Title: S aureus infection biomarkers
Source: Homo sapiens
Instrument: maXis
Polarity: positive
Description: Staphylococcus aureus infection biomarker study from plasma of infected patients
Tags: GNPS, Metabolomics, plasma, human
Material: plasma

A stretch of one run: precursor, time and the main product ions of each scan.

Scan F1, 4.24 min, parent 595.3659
mz:269.0036 int:0.049
mz:283.1460 int:0.083
mz:317.1184 int:0.111
mz:337.1546 int:0.071
mz:345.1854 int:0.042
mz:593.3533 int:0.160
mz:595.3641 int:1.000

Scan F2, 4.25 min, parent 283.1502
mz:175.0288 int:0.048
mz:187.0288 int:0.051
mz:213.0434 int:0.091
mz:231.0248 int:0.041
mz:231.0556 int:0.102
mz:232.0570 int:0.063
mz:233.0573 int:0.053
mz:249.0693 int:0.046
mz:250.0686 int:0.041
mz:283.1509 int:1.000

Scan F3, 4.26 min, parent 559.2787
mz:231.0544 int:0.077
mz:249.0678 int:0.110
mz:299.1193 int:0.246
mz:317.1301 int:1.000
mz:318.1347 int:0.181

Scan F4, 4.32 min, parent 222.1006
mz:107.0832 int:0.133
mz:153.0209 int:0.232
mz:165.0202 int:0.137
mz:171.0322 int:0.408
mz:183.0311 int:0.203
mz:189.0420 int:1.000
mz:191.0365 int:0.160
mz:197.0457 int:0.115
mz:201.0417 int:0.417
mz:209.0482 int:0.225

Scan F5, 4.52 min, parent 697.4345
mz:278.1584 int:0.036
mz:342.9471 int:0.040
mz:345.1296 int:0.040
mz:697.4337 int:1.000

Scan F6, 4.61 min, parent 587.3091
mz:245.0684 int:0.053
mz:263.0793 int:0.057
mz:313.1311 int:0.298
mz:314.1347 int:0.045
mz:331.1417 int:1.000
mz:332.1448 int:0.155
mz:587.3094 int:0.105

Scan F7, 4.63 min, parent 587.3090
mz:245.0691 int:0.060
mz:263.0786 int:0.074
mz:313.1311 int:0.235
mz:331.1414 int:1.000
mz:332.1445 int:0.159
mz:587.3038 int:0.057

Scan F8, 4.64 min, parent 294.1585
mz:97.1013 int:0.173
mz:107.0847 int:0.108
mz:125.0951 int:0.369
mz:189.0435 int:0.217
mz:189.1104 int:0.150
mz:209.0457 int:0.258
mz:227.0575 int:0.683
mz:245.0665 int:1.000
mz:257.1748 int:0.126
mz:263.0786 int:0.448

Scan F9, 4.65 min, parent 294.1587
mz:97.1002 int:0.169
mz:125.0947 int:0.334
mz:189.0424 int:0.144
mz:189.1084 int:0.135
mz:209.0485 int:0.212
mz:227.0598 int:0.452
mz:245.0688 int:1.000
mz:246.0725 int:0.125
mz:257.1757 int:0.117
mz:263.0805 int:0.469

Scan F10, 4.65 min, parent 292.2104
mz:97.0976 int:0.286
mz:107.0859 int:0.203
mz:125.0922 int:0.584
mz:171.1003 int:0.140
mz:189.1109 int:0.243
mz:209.0476 int:0.363
mz:227.0574 int:0.653
mz:245.0695 int:1.000
mz:258.1769 int:0.166
mz:263.0800 int:0.370

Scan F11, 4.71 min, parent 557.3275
mz:257.1712 int:0.046
mz:283.1508 int:1.000
mz:284.1526 int:0.155
mz:297.1644 int:0.924
mz:298.1666 int:0.073
mz:331.1422 int:0.103

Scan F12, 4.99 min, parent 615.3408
mz:236.9494 int:0.053
mz:259.0760 int:0.050
mz:277.0992 int:0.094
mz:327.1448 int:0.234
mz:345.1602 int:1.000
mz:346.1622 int:0.165
mz:363.1598 int:0.060
mz:387.1460 int:0.049
mz:615.3445 int:0.081

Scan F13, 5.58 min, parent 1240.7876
mz:120.0784 int:0.170
mz:136.0731 int:0.151
mz:141.1007 int:0.102
mz:169.0961 int:0.262
mz:191.1017 int:0.107
mz:270.1417 int:0.115
mz:288.1541 int:1.000
mz:289.1566 int:0.105
mz:416.2130 int:0.232
mz:440.2120 int:0.171

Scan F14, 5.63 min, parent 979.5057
mz:120.0791 int:0.422
mz:136.0738 int:0.406
mz:169.0992 int:0.167
mz:216.0959 int:0.203
mz:248.1242 int:0.518
mz:270.1446 int:0.174
mz:379.1620 int:0.165
mz:398.2079 int:0.285
mz:416.2149 int:1.000
mz:417.2165 int:0.199

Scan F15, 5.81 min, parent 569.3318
mz:184.0742 int:0.313
mz:210.9674 int:0.174
mz:237.1080 int:0.191
mz:325.1809 int:0.189
mz:329.1316 int:0.167
mz:429.1421 int:0.185
mz:567.2258 int:0.213
mz:567.3009 int:1.000

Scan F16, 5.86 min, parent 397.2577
mz:109.1000 int:0.053
mz:163.0049 int:0.061
mz:184.0779 int:0.075
mz:269.1304 int:0.060
mz:313.1943 int:0.071
mz:319.1857 int:0.059
mz:337.2003 int:0.215
mz:338.1836 int:0.078
mz:339.2188 int:0.092
mz:397.2536 int:1.000

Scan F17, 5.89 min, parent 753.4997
mz:86.0978 int:0.029
mz:120.0833 int:0.058
mz:175.1402 int:0.034
mz:184.0721 int:0.471
mz:187.1087 int:0.037
mz:228.0948 int:0.033
mz:246.1107 int:0.037
mz:328.1696 int:0.034
mz:640.3252 int:0.029
mz:753.4963 int:1.000

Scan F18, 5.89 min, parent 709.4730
mz:87.0448 int:0.028
mz:147.1059 int:0.033
mz:153.0548 int:0.037
mz:184.0745 int:0.093
mz:478.3272 int:0.032
mz:489.0695 int:0.022
mz:709.4690 int:1.000

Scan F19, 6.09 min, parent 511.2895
mz:103.0744 int:0.041
mz:124.9993 int:0.083
mz:161.0635 int:0.041
mz:177.1102 int:0.079
mz:184.0715 int:0.702
mz:185.0729 int:0.060
mz:257.1698 int:0.058
mz:269.1344 int:0.042
mz:511.2875 int:1.000

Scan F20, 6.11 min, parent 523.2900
mz:89.0506 int:0.031
mz:145.1209 int:0.029
mz:184.0721 int:0.170
mz:227.1289 int:0.040
mz:295.1500 int:0.103
mz:337.1954 int:0.041
mz:365.2301 int:0.042
mz:465.2512 int:0.036
mz:521.2725 int:0.030
mz:523.2870 int:1.000

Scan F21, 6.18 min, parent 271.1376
mz:153.0192 int:0.060
mz:171.0330 int:0.122
mz:189.0452 int:0.297
mz:209.0495 int:0.311
mz:217.0430 int:0.088
mz:227.0609 int:0.645
mz:228.0672 int:0.080
mz:245.0726 int:1.000
mz:246.0739 int:0.065
mz:263.0822 int:0.308

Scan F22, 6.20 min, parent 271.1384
mz:153.0209 int:0.094
mz:171.0324 int:0.104
mz:189.0416 int:0.267
mz:201.0442 int:0.078
mz:209.0491 int:0.322
mz:217.0361 int:0.079
mz:227.0579 int:0.533
mz:245.0699 int:1.000
mz:246.0723 int:0.087
mz:263.0804 int:0.442

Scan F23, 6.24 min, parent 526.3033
mz:184.0730 int:0.105
mz:189.1116 int:0.085
mz:211.0938 int:0.152
mz:229.1430 int:0.228
mz:251.1274 int:0.089
mz:297.1666 int:0.735
mz:298.1700 int:0.133
mz:337.1987 int:0.299
mz:338.2019 int:0.081
mz:526.3080 int:1.000

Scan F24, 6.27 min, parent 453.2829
mz:184.0716 int:0.022
mz:203.1245 int:0.023
mz:211.0940 int:0.229
mz:212.0944 int:0.022
mz:225.1150 int:0.048
mz:265.1777 int:0.059
mz:297.1668 int:0.306
mz:298.1747 int:0.054
mz:451.2686 int:0.406
mz:453.2812 int:1.000

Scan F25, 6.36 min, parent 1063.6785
mz:104.1041 int:0.372
mz:184.0708 int:0.583
mz:483.2497 int:0.181
mz:520.3412 int:1.000
mz:521.3452 int:0.272
mz:542.3253 int:0.322
mz:543.3266 int:0.164
mz:544.3412 int:0.908
mz:545.3452 int:0.215
mz:1063.6786 int:0.105

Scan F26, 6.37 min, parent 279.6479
mz:104.1043 int:0.318
mz:112.9911 int:0.201
mz:124.9988 int:0.375
mz:154.9391 int:0.183
mz:172.9521 int:0.225
mz:184.0735 int:1.000
mz:190.9619 int:0.262
mz:198.9682 int:0.205
mz:216.9789 int:0.434
mz:228.9774 int:0.204

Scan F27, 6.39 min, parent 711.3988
mz:89.0601 int:0.074
mz:133.0836 int:0.058
mz:145.1205 int:0.042
mz:147.1173 int:0.047
mz:184.0789 int:0.068
mz:191.1254 int:0.040
mz:467.2663 int:0.096
mz:507.2880 int:0.114
mz:508.3016 int:0.045
mz:711.3958 int:1.000

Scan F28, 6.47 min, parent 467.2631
mz:124.9986 int:0.040
mz:184.0714 int:0.086
mz:211.0929 int:0.034
mz:225.1088 int:0.089
mz:239.1285 int:0.028
mz:243.1588 int:0.104
mz:265.1342 int:0.050
mz:279.1629 int:0.028
mz:465.2844 int:0.084
mz:467.2619 int:1.000

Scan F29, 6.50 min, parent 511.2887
mz:184.0739 int:0.024
mz:225.1089 int:0.036
mz:243.1574 int:0.029
mz:269.1357 int:0.103
mz:270.1381 int:0.017
mz:287.1835 int:0.015
mz:309.1685 int:0.040
mz:365.2303 int:0.021
mz:425.2097 int:0.014
mz:511.2885 int:1.000

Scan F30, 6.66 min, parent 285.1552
mz:153.0208 int:0.111
mz:171.0333 int:0.085
mz:189.0424 int:0.218
mz:191.0391 int:0.056
mz:201.0400 int:0.068
mz:209.0487 int:0.211
mz:227.0579 int:0.663
mz:245.0694 int:1.000
mz:246.0707 int:0.112
mz:263.0792 int:0.394

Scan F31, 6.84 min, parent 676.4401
mz:184.0772 int:0.229
mz:189.1140 int:0.330
mz:215.1290 int:0.238
mz:229.1479 int:1.000
mz:243.1653 int:0.172
mz:257.1776 int:0.758
mz:385.2261 int:0.227
mz:413.2602 int:0.250
mz:471.2977 int:0.249
mz:641.3998 int:0.201

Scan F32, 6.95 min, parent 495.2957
mz:104.1061 int:0.034
mz:125.0003 int:0.020
mz:184.0729 int:0.234
mz:185.0743 int:0.012
mz:203.1281 int:0.013
mz:239.1261 int:0.010
mz:279.1559 int:0.016
mz:337.2097 int:0.012
mz:478.3152 int:0.010
mz:495.2957 int:1.000

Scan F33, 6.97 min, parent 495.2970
mz:104.1041 int:0.158
mz:124.9950 int:0.085
mz:184.0721 int:0.964
mz:185.0814 int:0.042
mz:279.1521 int:0.055
mz:478.3274 int:0.050
mz:495.2936 int:1.000

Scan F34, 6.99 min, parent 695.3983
mz:184.0723 int:0.033
mz:189.1182 int:0.009
mz:229.1425 int:0.015
mz:239.1634 int:0.007
mz:257.1745 int:0.015
mz:439.2321 int:0.024
mz:467.2627 int:0.016
mz:507.2882 int:0.021
mz:693.3851 int:0.035
mz:695.4001 int:1.000

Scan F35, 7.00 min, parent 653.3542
mz:184.0708 int:0.055
mz:189.1150 int:0.037
mz:229.1439 int:0.063
mz:411.1992 int:0.102
mz:425.2156 int:0.284
mz:426.2167 int:0.049
mz:465.2831 int:0.042
mz:507.2937 int:0.093
mz:651.3748 int:0.037
mz:653.3571 int:1.000

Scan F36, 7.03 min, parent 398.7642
mz:124.9987 int:0.288
mz:163.0139 int:0.222
mz:184.0719 int:0.279
mz:262.2607 int:0.087
mz:313.2061 int:0.097
mz:319.1931 int:0.341
mz:331.2074 int:0.199
mz:337.2034 int:1.000
mz:338.2061 int:0.132
mz:339.2202 int:0.316

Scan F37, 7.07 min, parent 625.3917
mz:475.9922 int:0.019
mz:477.9846 int:0.022
mz:540.0070 int:0.073
mz:541.0108 int:0.019
mz:558.0162 int:0.021
mz:622.0297 int:0.456
mz:623.0321 int:0.146
mz:625.3929 int:1.000

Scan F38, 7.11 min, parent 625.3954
mz:393.9700 int:0.040
mz:475.9933 int:0.040
mz:477.9915 int:0.047
mz:540.0060 int:0.111
mz:541.0115 int:0.036
mz:622.0297 int:0.833
mz:623.0331 int:0.271
mz:623.3759 int:0.173
mz:625.3925 int:1.000

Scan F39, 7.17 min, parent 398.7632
mz:124.9997 int:0.212
mz:163.0165 int:0.263
mz:184.0714 int:0.380
mz:313.2040 int:0.234
mz:319.1929 int:0.448
mz:331.2123 int:0.199
mz:337.2044 int:1.000
mz:338.2085 int:0.297
mz:339.2241 int:0.266
mz:355.2188 int:0.133

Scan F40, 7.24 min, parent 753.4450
mz:184.0735 int:0.190
mz:229.1451 int:0.018
mz:439.2326 int:0.017
mz:467.2647 int:0.054
mz:479.2673 int:0.015
mz:507.2930 int:0.041
mz:525.3057 int:0.066
mz:526.3140 int:0.021
mz:565.3369 int:0.049
mz:753.4456 int:1.000

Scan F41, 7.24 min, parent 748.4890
mz:184.0738 int:0.451
mz:189.1124 int:0.256
mz:229.1451 int:1.000
mz:257.1763 int:0.334
mz:287.1878 int:0.227
mz:315.2168 int:0.231
mz:427.2726 int:0.173
mz:457.2820 int:0.191
mz:485.3146 int:0.389
mz:713.4529 int:0.235

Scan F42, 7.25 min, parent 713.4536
mz:125.0950 int:0.180
mz:153.0901 int:0.201
mz:171.1015 int:0.199
mz:189.1119 int:0.404
mz:211.1346 int:0.411
mz:229.1443 int:1.000
mz:257.1740 int:0.368
mz:269.1786 int:0.177
mz:399.2391 int:0.165
mz:713.4534 int:0.270

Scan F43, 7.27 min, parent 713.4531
mz:125.0961 int:0.246
mz:171.1030 int:0.250
mz:184.0749 int:0.523
mz:189.1113 int:0.594
mz:211.1335 int:0.425
mz:229.1439 int:1.000
mz:257.1769 int:0.588
mz:427.2711 int:0.265
mz:485.3185 int:0.236
mz:713.4544 int:0.382

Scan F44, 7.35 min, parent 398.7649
mz:125.0009 int:0.146
mz:163.0136 int:0.158
mz:184.0762 int:0.319
mz:313.2065 int:0.128
mz:319.1959 int:0.343
mz:331.2219 int:0.123
mz:332.2167 int:0.082
mz:337.2066 int:1.000
mz:338.2095 int:0.173
mz:339.2234 int:0.248

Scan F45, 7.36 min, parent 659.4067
mz:125.0940 int:0.357
mz:153.0913 int:0.207
mz:171.1008 int:0.231
mz:189.1128 int:0.531
mz:215.1280 int:0.375
mz:229.1445 int:0.276
mz:239.1642 int:0.329
mz:257.1750 int:1.000
mz:271.1931 int:0.872
mz:427.2704 int:0.278

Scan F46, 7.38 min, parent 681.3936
mz:125.0976 int:0.216
mz:140.0694 int:0.262
mz:184.0740 int:1.000
mz:185.0779 int:0.167
mz:189.1134 int:0.266
mz:257.1785 int:0.695
mz:427.2738 int:0.414
mz:439.2327 int:0.247
mz:525.3097 int:0.202
mz:679.4075 int:0.227

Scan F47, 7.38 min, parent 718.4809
mz:171.1022 int:0.193
mz:189.1127 int:0.358
mz:239.1656 int:0.167
mz:257.1764 int:0.921
mz:427.2724 int:1.000
mz:428.2766 int:0.238
mz:513.3472 int:0.420
mz:514.3494 int:0.124
mz:683.4444 int:0.376
mz:684.4473 int:0.161

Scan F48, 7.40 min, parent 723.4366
mz:171.1038 int:0.006
mz:184.0744 int:0.011
mz:189.1137 int:0.011
mz:257.1774 int:0.019
mz:258.1798 int:0.009
mz:427.2759 int:0.009
mz:428.2759 int:0.007
mz:467.2686 int:0.022
mz:535.3318 int:0.009
mz:723.4377 int:1.000

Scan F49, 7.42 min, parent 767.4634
mz:184.0739 int:0.248
mz:185.0771 int:0.013
mz:453.2479 int:0.013
mz:539.3221 int:0.019
mz:767.4633 int:1.000

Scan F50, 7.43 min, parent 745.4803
mz:184.0740 int:1.000
mz:189.1132 int:0.175
mz:215.1301 int:0.098
mz:229.1435 int:0.142
mz:257.1765 int:0.403
mz:301.2025 int:0.079
mz:427.2715 int:0.076
mz:471.2976 int:0.205
mz:513.3475 int:0.097
mz:727.4738 int:0.104

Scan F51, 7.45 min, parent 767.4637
mz:184.0737 int:0.666
mz:185.0760 int:0.030
mz:767.4633 int:1.000

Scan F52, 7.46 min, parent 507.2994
mz:97.1006 int:0.047
mz:101.0242 int:0.040
mz:104.1040 int:0.150
mz:124.9992 int:0.062
mz:180.9996 int:0.036
mz:181.0241 int:0.126
mz:184.0736 int:0.158
mz:240.1058 int:0.055
mz:339.2540 int:0.049
mz:507.2977 int:1.000

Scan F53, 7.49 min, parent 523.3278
mz:104.1061 int:0.201
mz:125.0021 int:0.055
mz:184.0746 int:1.000
mz:185.0761 int:0.099
mz:523.3282 int:0.737

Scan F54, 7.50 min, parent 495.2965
mz:89.0551 int:0.021
mz:104.1053 int:0.079
mz:125.0031 int:0.040
mz:184.0746 int:0.417
mz:251.0775 int:0.023
mz:271.1951 int:0.040
mz:363.1709 int:0.021
mz:493.3183 int:0.023
mz:495.2968 int:1.000

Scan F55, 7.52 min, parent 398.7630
mz:125.0000 int:0.119
mz:163.0170 int:0.330
mz:184.0777 int:0.177
mz:319.1980 int:0.331
mz:321.2142 int:0.144
mz:331.2181 int:0.222
mz:337.2079 int:1.000
mz:338.2073 int:0.178
mz:339.2234 int:0.370
mz:340.2272 int:0.116

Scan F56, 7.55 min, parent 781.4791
mz:146.9821 int:0.133
mz:184.0740 int:0.514
mz:575.5069 int:0.031
mz:597.4910 int:0.063
mz:598.4952 int:0.023
mz:599.5042 int:0.033
mz:721.4865 int:0.045
mz:723.5003 int:0.024
mz:779.4631 int:0.040
mz:781.4779 int:1.000

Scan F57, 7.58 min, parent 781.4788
mz:146.9821 int:0.016
mz:184.0738 int:0.159
mz:185.0764 int:0.007
mz:467.2648 int:0.024
mz:468.2678 int:0.006
mz:507.2969 int:0.014
mz:553.3397 int:0.007
mz:781.4788 int:1.000

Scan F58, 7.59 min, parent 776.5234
mz:184.0737 int:0.326
mz:189.1122 int:0.433
mz:229.1445 int:0.583
mz:257.1756 int:1.000
mz:315.2180 int:0.753
mz:427.2723 int:0.677
mz:485.3141 int:0.826
mz:513.3463 int:0.398
mz:741.4835 int:0.702
mz:742.4879 int:0.323

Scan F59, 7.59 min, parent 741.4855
mz:153.0909 int:0.214
mz:171.1015 int:0.256
mz:184.0739 int:1.000
mz:189.1130 int:0.432
mz:229.1446 int:0.201
mz:239.1654 int:0.327
mz:257.1760 int:0.685
mz:409.2605 int:0.222
mz:427.2718 int:0.365
mz:741.4829 int:0.400

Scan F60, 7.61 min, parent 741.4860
mz:153.0921 int:0.216
mz:171.1030 int:0.189
mz:184.0757 int:1.000
mz:189.1138 int:0.308
mz:229.1463 int:0.203
mz:239.1680 int:0.236
mz:257.1794 int:0.449
mz:409.2646 int:0.170
mz:427.2775 int:0.257
mz:741.4930 int:0.239

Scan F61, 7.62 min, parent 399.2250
mz:124.9998 int:0.242
mz:163.0154 int:0.260
mz:184.0744 int:0.468
mz:245.0711 int:0.259
mz:263.0840 int:0.197
mz:313.2094 int:0.246
mz:319.1964 int:0.497
mz:331.1458 int:0.295
mz:337.2055 int:1.000
mz:339.2217 int:0.333

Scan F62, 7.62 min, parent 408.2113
mz:124.9990 int:0.251
mz:163.0164 int:0.269
mz:174.9903 int:0.266
mz:184.0736 int:1.000
mz:185.0095 int:0.134
mz:187.0070 int:0.106
mz:189.0064 int:0.206
mz:229.1464 int:0.114
mz:257.1736 int:0.147
mz:264.2700 int:0.240

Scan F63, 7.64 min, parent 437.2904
mz:86.0986 int:0.019
mz:125.0012 int:0.048
mz:163.0115 int:0.040
mz:184.0728 int:0.134
mz:189.0122 int:0.018
mz:257.1785 int:0.019
mz:321.2167 int:0.020
mz:419.2509 int:0.023
mz:435.2803 int:0.052
mz:437.2905 int:1.000

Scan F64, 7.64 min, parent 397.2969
mz:124.9991 int:0.220
mz:163.0169 int:0.284
mz:184.0737 int:0.498
mz:189.1118 int:0.113
mz:216.9820 int:0.102
mz:319.1960 int:0.388
mz:331.2144 int:0.217
mz:337.2077 int:1.000
mz:338.2119 int:0.183
mz:339.2238 int:0.351

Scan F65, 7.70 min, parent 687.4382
mz:125.0957 int:0.359
mz:171.1035 int:0.241
mz:189.1135 int:0.460
mz:203.1285 int:0.475
mz:211.1343 int:0.249
mz:229.1451 int:1.000
mz:243.1616 int:0.605
mz:257.1765 int:0.490
mz:271.1924 int:0.534
mz:485.3143 int:0.217

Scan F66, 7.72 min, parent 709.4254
mz:184.0736 int:0.082
mz:467.2649 int:0.064
mz:468.2673 int:0.025
mz:481.2809 int:0.128
mz:482.2841 int:0.033
mz:507.2965 int:0.023
mz:521.3133 int:0.050
mz:522.3174 int:0.026
mz:707.4398 int:0.053
mz:709.4338 int:1.000

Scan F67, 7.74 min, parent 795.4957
mz:184.0737 int:0.353
mz:185.0770 int:0.020
mz:795.4954 int:1.000

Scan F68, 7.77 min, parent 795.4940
mz:184.0730 int:0.235
mz:185.0768 int:0.017
mz:795.4927 int:1.000

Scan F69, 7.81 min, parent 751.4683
mz:133.0878 int:0.049
mz:147.1004 int:0.033
mz:184.0730 int:0.247
mz:185.0798 int:0.048
mz:257.1798 int:0.027
mz:361.2778 int:0.053
mz:387.2932 int:0.031
mz:478.3314 int:0.051
mz:495.2964 int:0.034
mz:751.4699 int:1.000

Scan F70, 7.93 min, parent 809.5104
mz:184.0737 int:0.461
mz:185.0770 int:0.024
mz:809.5107 int:1.000

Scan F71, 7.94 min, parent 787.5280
mz:171.1017 int:0.067
mz:184.0737 int:1.000
mz:185.0769 int:0.069
mz:189.1127 int:0.103
mz:257.1758 int:0.244
mz:343.2502 int:0.082
mz:427.2719 int:0.167
mz:513.3467 int:0.190
mz:514.3502 int:0.058
mz:769.5159 int:0.076

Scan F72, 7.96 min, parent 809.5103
mz:184.0739 int:1.000
mz:185.0769 int:0.057
mz:809.5110 int:0.645

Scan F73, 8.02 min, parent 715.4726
mz:171.0997 int:0.234
mz:184.0720 int:0.267
mz:189.1091 int:0.359
mz:203.1263 int:0.470
mz:239.1617 int:0.316
mz:257.1737 int:0.737
mz:271.1897 int:1.000
mz:427.2699 int:0.495
mz:441.2857 int:0.308
mz:513.3453 int:0.291

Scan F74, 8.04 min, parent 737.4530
mz:184.0735 int:0.347
mz:185.0751 int:0.040
mz:481.2785 int:0.020
mz:737.4527 int:1.000

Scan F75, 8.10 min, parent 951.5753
mz:229.1454 int:0.017
mz:257.1718 int:0.016
mz:428.2782 int:0.016
mz:467.2641 int:0.033
mz:468.2672 int:0.017
mz:485.3111 int:0.015
mz:507.2970 int:0.032
mz:723.4391 int:0.020
mz:763.4681 int:0.012
mz:951.5773 int:1.000

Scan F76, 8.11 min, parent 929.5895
mz:189.1121 int:0.359
mz:229.1443 int:1.000
mz:257.1759 int:0.659
mz:399.2414 int:0.169
mz:427.2726 int:0.567
mz:485.3149 int:0.624
mz:486.3183 int:0.174
mz:513.3460 int:0.260
mz:741.4881 int:0.167
mz:911.5787 int:0.188

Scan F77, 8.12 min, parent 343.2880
mz:82.0704 int:0.042
mz:86.0936 int:0.074
mz:125.0011 int:0.335
mz:184.0755 int:1.000
mz:185.0811 int:0.086
mz:264.2706 int:0.632
mz:265.2697 int:0.106

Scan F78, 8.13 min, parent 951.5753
mz:229.1430 int:0.031
mz:230.1487 int:0.015
mz:257.1760 int:0.015
mz:467.2679 int:0.020
mz:486.3115 int:0.018
mz:507.3040 int:0.016
mz:514.3484 int:0.015
mz:723.4304 int:0.037
mz:763.4659 int:0.020
mz:951.5670 int:1.000

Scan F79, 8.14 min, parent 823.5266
mz:133.0860 int:0.088
mz:177.1125 int:0.041
mz:184.0742 int:0.928
mz:185.0777 int:0.094
mz:305.9814 int:0.048
mz:823.5269 int:1.000

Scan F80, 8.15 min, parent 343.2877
mz:86.0975 int:0.101
mz:96.0829 int:0.063
mz:98.9904 int:0.043
mz:124.9978 int:0.120
mz:184.0728 int:1.000
mz:236.2421 int:0.050
mz:264.2704 int:0.397
mz:265.2729 int:0.078

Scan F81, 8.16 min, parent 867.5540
mz:103.0726 int:0.040
mz:133.0858 int:0.136
mz:147.1054 int:0.066
mz:184.0728 int:0.378
mz:191.1237 int:0.073
mz:257.1765 int:0.052
mz:603.5338 int:0.043
mz:605.5348 int:0.047
mz:865.5364 int:0.057
mz:867.5511 int:1.000

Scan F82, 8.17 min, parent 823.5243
mz:133.0858 int:0.062
mz:184.0738 int:1.000
mz:185.0765 int:0.066
mz:823.5269 int:0.357

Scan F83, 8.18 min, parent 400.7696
mz:86.0965 int:0.084
mz:124.9994 int:0.119
mz:163.0181 int:0.072
mz:184.0747 int:1.000
mz:258.0103 int:0.100
mz:262.2589 int:0.075
mz:264.2706 int:0.062
mz:313.2047 int:0.083
mz:337.2061 int:0.134
mz:339.2308 int:0.131

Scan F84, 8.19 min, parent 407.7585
mz:124.9999 int:0.174
mz:157.0122 int:0.061
mz:163.0146 int:0.147
mz:174.9921 int:0.066
mz:184.0735 int:1.000
mz:189.0057 int:0.106
mz:262.2569 int:0.057
mz:264.2689 int:0.248
mz:265.2760 int:0.121
mz:333.1390 int:0.066

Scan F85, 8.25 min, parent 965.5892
mz:103.0792 int:0.008
mz:184.0768 int:0.015
mz:191.1234 int:0.013
mz:257.1753 int:0.017
mz:258.1834 int:0.009
mz:413.2557 int:0.009
mz:427.2738 int:0.010
mz:500.3408 int:0.009
mz:514.3534 int:0.009
mz:965.5861 int:1.000

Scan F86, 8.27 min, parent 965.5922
mz:133.0865 int:0.037
mz:147.0994 int:0.019
mz:177.1150 int:0.017
mz:184.0741 int:0.049
mz:189.1145 int:0.028
mz:243.1597 int:0.022
mz:257.1737 int:0.019
mz:777.4686 int:0.022
mz:927.6035 int:0.018
mz:965.5894 int:1.000

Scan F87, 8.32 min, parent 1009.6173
mz:133.0901 int:0.025
mz:145.1237 int:0.016
mz:184.0728 int:0.049
mz:189.1129 int:0.016
mz:229.1393 int:0.012
mz:247.2049 int:0.010
mz:257.1804 int:0.014
mz:735.4219 int:0.013
mz:1007.5865 int:0.012
mz:1009.6170 int:1.000

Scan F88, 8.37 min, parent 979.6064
mz:184.0745 int:0.006
mz:189.1122 int:0.007
mz:257.1787 int:0.013
mz:258.1826 int:0.009
mz:427.2736 int:0.012
mz:428.2766 int:0.014
mz:513.3519 int:0.011
mz:514.3532 int:0.015
mz:684.4481 int:0.009
mz:979.6145 int:1.000

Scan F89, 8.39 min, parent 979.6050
mz:177.1099 int:0.005
mz:184.0746 int:0.009
mz:257.1733 int:0.018
mz:427.2743 int:0.012
mz:428.2776 int:0.011
mz:513.3442 int:0.007
mz:514.3432 int:0.009
mz:535.3359 int:0.005
mz:684.4600 int:0.006
mz:979.6065 int:1.000

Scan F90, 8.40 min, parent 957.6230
mz:189.1132 int:0.452
mz:239.1658 int:0.212
mz:257.1761 int:1.000
mz:258.1803 int:0.173
mz:427.2709 int:0.878
mz:428.2761 int:0.251
mz:513.3482 int:1.000
mz:514.3484 int:0.254
mz:683.4463 int:0.350
mz:939.6060 int:0.182

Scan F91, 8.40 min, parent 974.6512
mz:184.0730 int:0.183
mz:189.1132 int:0.337
mz:239.1643 int:0.172
mz:257.1743 int:0.913
mz:427.2710 int:0.731
mz:428.2733 int:0.211
mz:513.3453 int:1.000
mz:514.3498 int:0.284
mz:683.4403 int:0.486
mz:939.6035 int:0.236

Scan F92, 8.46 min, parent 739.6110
mz:89.0584 int:0.095
mz:133.0861 int:0.167
mz:147.1015 int:0.109
mz:177.1098 int:0.082
mz:184.0734 int:1.000
mz:185.0783 int:0.085
mz:381.2988 int:0.607
mz:382.3026 int:0.089
mz:601.5219 int:0.074
mz:737.4529 int:0.318

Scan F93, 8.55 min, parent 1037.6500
mz:103.0753 int:0.013
mz:133.0859 int:0.026
mz:147.1021 int:0.016
mz:184.0747 int:0.054
mz:189.1101 int:0.013
mz:257.1791 int:0.020
mz:486.3145 int:0.011
mz:553.3472 int:0.016
mz:809.5097 int:0.015
mz:1037.6481 int:1.000

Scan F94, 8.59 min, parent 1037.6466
mz:89.0610 int:0.049
mz:129.0876 int:0.035
mz:133.0851 int:0.049
mz:159.1347 int:0.043
mz:177.1128 int:0.042
mz:184.0741 int:0.174
mz:191.1272 int:0.073
mz:205.1489 int:0.043
mz:257.1766 int:0.058
mz:1037.6497 int:1.000

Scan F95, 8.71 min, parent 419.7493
mz:124.9993 int:0.278
mz:140.9809 int:0.152
mz:157.0097 int:0.189
mz:163.0159 int:0.491
mz:170.9942 int:0.127
mz:174.9862 int:0.127
mz:181.0264 int:0.146
mz:184.0739 int:1.000
mz:185.0143 int:0.123
mz:223.0254 int:0.126

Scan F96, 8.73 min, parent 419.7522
mz:86.0946 int:0.160
mz:124.9996 int:0.396
mz:140.9884 int:0.117
mz:153.9904 int:0.120
mz:163.0151 int:0.519
mz:167.0032 int:0.155
mz:184.0720 int:1.000
mz:185.0132 int:0.260
mz:189.0079 int:0.217
mz:193.0345 int:0.123

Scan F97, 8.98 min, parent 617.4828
mz:95.0864 int:0.081
mz:177.1122 int:0.090
mz:337.2348 int:0.249
mz:339.2526 int:0.304
mz:411.9899 int:0.057
mz:477.9908 int:0.092
mz:539.9974 int:0.082
mz:558.0560 int:0.085
mz:615.4645 int:0.114
mz:617.4821 int:1.000

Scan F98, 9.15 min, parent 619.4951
mz:339.2524 int:1.000
mz:340.2576 int:0.232
mz:393.9744 int:0.180
mz:415.9768 int:0.126
mz:455.9907 int:0.155
mz:475.9944 int:0.136
mz:477.9931 int:0.275
mz:540.0125 int:0.707
mz:558.0196 int:0.258
mz:619.4961 int:0.857

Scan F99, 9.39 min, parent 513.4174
mz:95.0851 int:0.117
mz:125.0928 int:0.234
mz:171.1026 int:0.178
mz:189.1116 int:0.224
mz:239.1621 int:0.150
mz:257.1768 int:1.000
mz:258.1805 int:0.178
mz:325.3110 int:0.659
mz:326.3167 int:0.186
mz:495.4099 int:0.171

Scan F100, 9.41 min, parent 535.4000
mz:95.0862 int:0.030
mz:201.0366 int:0.023
mz:279.1658 int:0.044
mz:281.2993 int:0.022
mz:282.2816 int:0.105
mz:299.3100 int:0.022
mz:307.1145 int:0.029
mz:325.3154 int:0.027
mz:363.1786 int:0.023
mz:535.4037 int:1.000
